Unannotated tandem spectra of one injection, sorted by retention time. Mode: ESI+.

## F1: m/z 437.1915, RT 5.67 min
{"data": [[437.1906,100],[122.0815,15],[396.1963,15],[321.1482,13],[164.1012,11],[211.1383,10],[299.1364,10],[84.0419,9],[140.1168,9],[165.0702,9],[156.0987,9],[209.1012,9],[110.0730,9],[264.8934,9],[136.0596,9],[183.0115,9],[227.1101,9],[185.0798,8]]}

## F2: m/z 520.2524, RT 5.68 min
{"data": [[280.1419,100],[308.1413,24],[213.1213,23],[281.1445,18],[263.1493,18],[110.0709,17],[213.0678,14],[321.2337,12],[227.0981,12],[174.1035,12],[107.0845,11],[86.0970,11],[459.2611,11],[195.0596,11],[351.2456,11],[96.0798,10],[194.0975,10],[331.2322,10]]}

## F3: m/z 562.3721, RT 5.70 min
{"data": [[362.2687,100],[562.3708,47],[219.1768,32],[123.1171,23],[363.2699,21],[283.1830,20],[102.0882,20],[163.1528,17],[502.2235,17],[286.1175,17],[215.1547,16],[129.1032,15],[199.0667,14],[227.1192,14],[220.0691,14],[269.1061,14],[321.0842,14],[444.2299,14]]}

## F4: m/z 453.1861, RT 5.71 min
{"data": [[453.1873,100],[280.1473,16],[183.1138,15],[338.0883,14],[411.1765,14],[317.1073,14],[133.0805,13],[202.8510,13],[157.0713,12],[411.1079,12],[287.2551,12],[158.0894,12],[184.9799,11],[234.0666,11],[310.1270,11],[318.0106,11],[444.9214,11],[136.0633,11]]}

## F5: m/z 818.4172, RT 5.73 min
{"data": [[818.4178,100],[176.0631,21],[769.2654,15],[523.7469,14],[750.7492,13],[640.1172,12],[350.7729,12],[200.8628,12],[130.0482,11],[310.1971,11],[699.5212,11],[263.1398,11],[528.9640,11],[608.9680,11],[646.9599,11],[403.1947,11],[411.0839,11],[594.0699,11]]}

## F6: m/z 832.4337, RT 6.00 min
{"data": [[832.4341,100],[830.4354,7],[364.2093,4],[690.3375,3],[336.1848,3],[305.0546,2],[249.1161,2],[573.3195,2],[491.2093,2],[817.6533,2],[437.1900,2],[130.1003,2],[185.1637,2],[691.3250,2],[475.2196,2],[473.2112,2],[158.9653,2],[334.2036,2]]}

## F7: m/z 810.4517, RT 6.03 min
{"data": [[810.4537,100],[596.2544,17],[408.2392,16],[284.1974,14],[351.1674,14],[518.3110,13],[622.3483,13],[239.1337,13],[185.1204,12],[430.6851,12],[501.0080,12],[616.6982,12],[175.1148,11],[228.1388,11],[242.1153,11],[437.1818,11],[808.4568,11],[280.0407,11]]}

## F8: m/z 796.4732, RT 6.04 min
{"data": [[796.4711,100],[794.4792,15],[678.3572,11],[437.1885,8],[596.3559,8],[454.1418,7],[650.3495,6],[497.2703,6],[380.2258,6],[171.0406,6],[343.1346,5],[651.3809,5],[136.0665,5],[679.4526,5],[729.9380,5],[451.2327,5],[418.1749,5],[175.1174,4]]}

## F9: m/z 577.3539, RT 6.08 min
{"data": [[577.3524,100],[415.3018,17],[95.0906,10],[255.1054,10],[446.3103,10],[155.1169,9],[123.1226,9],[301.2821,9],[575.4299,9],[121.0996,8],[156.0814,8],[303.2831,7],[518.9631,7],[235.1330,7],[290.9424,7],[323.1783,7],[329.1735,7],[454.1171,7]]}

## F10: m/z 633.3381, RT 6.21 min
{"data": [[280.1429,100],[308.1364,49],[211.1411,22],[281.1471,17],[309.1428,14],[229.1507,12],[423.1764,12],[213.0665,10],[326.2031,9],[310.1455,8],[183.1465,8],[515.2361,7],[282.1504,7],[324.1511,7],[195.0551,7],[303.1447,6],[437.2046,6],[114.0863,6]]}

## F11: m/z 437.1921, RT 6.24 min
{"data": [[437.1932,100],[303.1156,30],[107.0792,11],[165.1265,10],[333.1417,9],[276.1625,8],[233.0559,8],[227.0713,8],[322.2571,8],[156.0789,8],[303.1828,8],[329.2457,8],[235.0935,7],[322.0645,7],[258.1081,7],[286.1209,7],[396.7863,7],[164.9144,7]]}

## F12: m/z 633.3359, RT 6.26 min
{"data": [[280.1422,100],[308.1398,37],[367.1459,28],[515.2339,19],[229.1590,19],[281.1452,18],[393.0966,17],[316.1700,16],[337.1568,15],[446.2557,15],[183.1476,14],[432.7213,14],[459.1351,14],[323.1534,14],[391.0971,14],[441.2199,14],[456.6962,14],[116.0715,13]]}

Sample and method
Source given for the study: environmental samples
Mass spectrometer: maXis
Preparation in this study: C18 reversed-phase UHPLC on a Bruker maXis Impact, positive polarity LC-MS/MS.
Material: bacterial isolate
Setting: cave
Study: Cave Bacteria Metabolic Profiling
